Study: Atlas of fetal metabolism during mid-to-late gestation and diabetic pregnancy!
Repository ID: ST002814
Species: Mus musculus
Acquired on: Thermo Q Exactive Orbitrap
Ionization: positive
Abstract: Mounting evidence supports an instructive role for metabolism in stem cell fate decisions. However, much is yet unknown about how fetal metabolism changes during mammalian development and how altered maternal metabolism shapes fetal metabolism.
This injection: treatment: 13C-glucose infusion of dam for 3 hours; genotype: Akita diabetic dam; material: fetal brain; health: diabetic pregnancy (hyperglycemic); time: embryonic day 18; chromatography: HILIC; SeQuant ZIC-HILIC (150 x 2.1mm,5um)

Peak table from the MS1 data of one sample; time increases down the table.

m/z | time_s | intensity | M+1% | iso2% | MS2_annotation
832.5828 | 91 | 7.8e5 | 46 | - |
804.5507 | 91 | 7.5e5 | 49 | - |
678.5046 | 91 | 7.4e5 | 31 | - |
81.3940 | 91 | 7.1e5 | - | - |
468.1898 | 91 | 6.4e5 | 21 | - |
312.3248 | 91 | 6.2e5 | - | - |
282.3086 | 91 | 5.9e5 | - | - |
728.5201 | 91 | 5.9e5 | 48 | - |
452.3204 | 91 | 4.7e5 | 30 | - |
834.5965 | 91 | 4.6e5 | 60 | - |
394.3516 | 91 | 4.2e5 | - | - |
84.5086 | 91 | 4.2e5 | - | - |
327.3359 | 91 | 4.0e5 | - | - |
778.5350 | 91 | 3.6e5 | 53 | - |
557.5028 | 91 | 3.6e5 | 47 | - |
619.6117 | 91 | 3.4e5 | - | - |
485.2884 | 91 | 3.3e5 | - | - |
702.5043 | 91 | 3.3e5 | 68 | - |
748.5250 | 91 | 3.3e5 | 52 | - |
81.5054 | 91 | 3.0e5 | - | - |
408.3672 | 91 | 2.7e5 | - | - |
482.4039 | 91 | 2.4e5 | - | - |
293.1900 | 91 | 2.4e5 | - | - |
71.0847 | 91 | 2.3e5 | - | - |
790.5352 | 91 | 2.3e5 | - | - |
84.2846 | 91 | 2.3e5 | - | - |
743.5542 | 91 | 2.2e5 | - | - |
706.5358 | 94 | 3.1e6 | 39 | 13 |
282.1491 | 94 | 2.2e6 | 17 | - |
310.3094 | 94 | 1.8e6 | 20 | - |
591.5804 | 94 | 1.5e6 | 45 | - |
282.3330 | 94 | 1.3e6 | 18 | - |
282.2922 | 94 | 1.2e6 | 26 | - |
593.5971 | 94 | 7.6e5 | - | - |
280.1366 | 94 | 6.2e5 | 22 | - |
563.1925 | 94 | 6.0e5 | - | - |
282.3411 | 94 | 5.2e5 | 21 | - |
594.6002 | 94 | 5.1e5 | - | - |
754.5356 | 94 | 4.6e5 | 59 | - |
280.2762 | 94 | 4.0e5 | - | - |
279.1588 | 94 | 3.9e5 | - | - |
438.3777 | 94 | 3.7e5 | - | - |
451.1631 | 94 | 3.7e5 | - | - |
347.2893 | 94 | 3.5e5 | - | - |
280.3167 | 94 | 3.5e5 | - | - |
466.1742 | 94 | 3.3e5 | - | - |
444.3307 | 94 | 3.0e5 | - | - |
488.3570 | 94 | 2.9e5 | - | - |
532.3834 | 94 | 2.6e5 | - | - |
399.2495 | 94 | 2.5e5 | - | - |
72.0441 | 94 | 2.5e5 | - | - |
611.5340 | 94 | 2.5e5 | - | - |
742.5513 | 94 | 2.4e5 | - | - |
400.3046 | 94 | 2.4e5 | - | - |
452.3934 | 94 | 2.4e5 | - | - |
350.3255 | 94 | 2.3e5 | - | - |
282.2781 | 97 | 3.5e8 | 19 | 2 |
563.5494 | 97 | 1.3e8 | 40 | - |
280.2629 | 97 | 9.1e7 | 19 | 3 |
561.5339 | 97 | 3.1e7 | 37 | - |
256.2628 | 97 | 2.3e7 | 18 | 1 |
537.5340 | 97 | 2.3e7 | 38 | 7 | C34H69N2O2+
299.3047 | 97 | 1.9e7 | 19 | 2 | C18H39N2O+
565.5649 | 97 | 1.6e7 | 38 | 7 |
284.2937 | 97 | 1.4e7 | 19 | 2 |
297.2891 | 97 | 1.2e7 | 19 | - |
263.2362 | 97 | 3.0e6 | 21 | - | C18H31O+
535.5184 | 97 | 2.7e6 | 38 | - |
559.5184 | 97 | 2.6e6 | 43 | - |
404.2186 | 97 | 2.3e6 | 22 | 7 |
265.2518 | 97 | 1.8e6 | 22 | - |
387.1919 | 97 | 1.8e6 | 21 | - |
170.1171 | 97 | 7.5e5 | - | - |
563.9018 | 97 | 7.0e5 | 38 | - |
540.5540 | 97 | 6.4e5 | - | - |
70.5688 | 97 | 6.2e5 | - | - |
245.2256 | 97 | 5.5e5 | - | - |
247.2413 | 97 | 4.8e5 | 26 | - |
188.1277 | 97 | 4.7e5 | - | - |
323.3046 | 97 | 3.9e5 | - | - |
243.1823 | 97 | 3.8e5 | - | - |
273.2895 | 97 | 3.6e5 | - | - |
396.3096 | 97 | 3.3e5 | - | - |
703.5725 | 97 | 3.1e5 | 53 | - |
304.2472 | 97 | 2.9e5 | - | - |
140.8856 | 97 | 2.8e5 | - | - |
295.2734 | 97 | 2.7e5 | - | - |
83.0850 | 97 | 2.5e5 | - | - |
71.0852 | 97 | 2.4e5 | - | - |
306.2991 | 97 | 2.3e5 | - | - |
589.5648 | 97 | 2.3e5 | - | - |
404.2056 | 100 | 4.3e6 | 30 | 4 |
298.2732 | 100 | 3.4e6 | 20 | - |
278.2473 | 100 | 3.4e6 | 20 | 16 |
282.4031 | 100 | 2.7e6 | 19 | - |
228.2316 | 100 | 1.8e6 | 17 | - | C14H30NO+
282.2269 | 100 | 1.7e6 | 19 | - |
509.5026 | 100 | 1.5e6 | 43 | - |
282.1570 | 100 | 1.4e6 | - | - |
511.5186 | 100 | 1.2e6 | 38 | - |
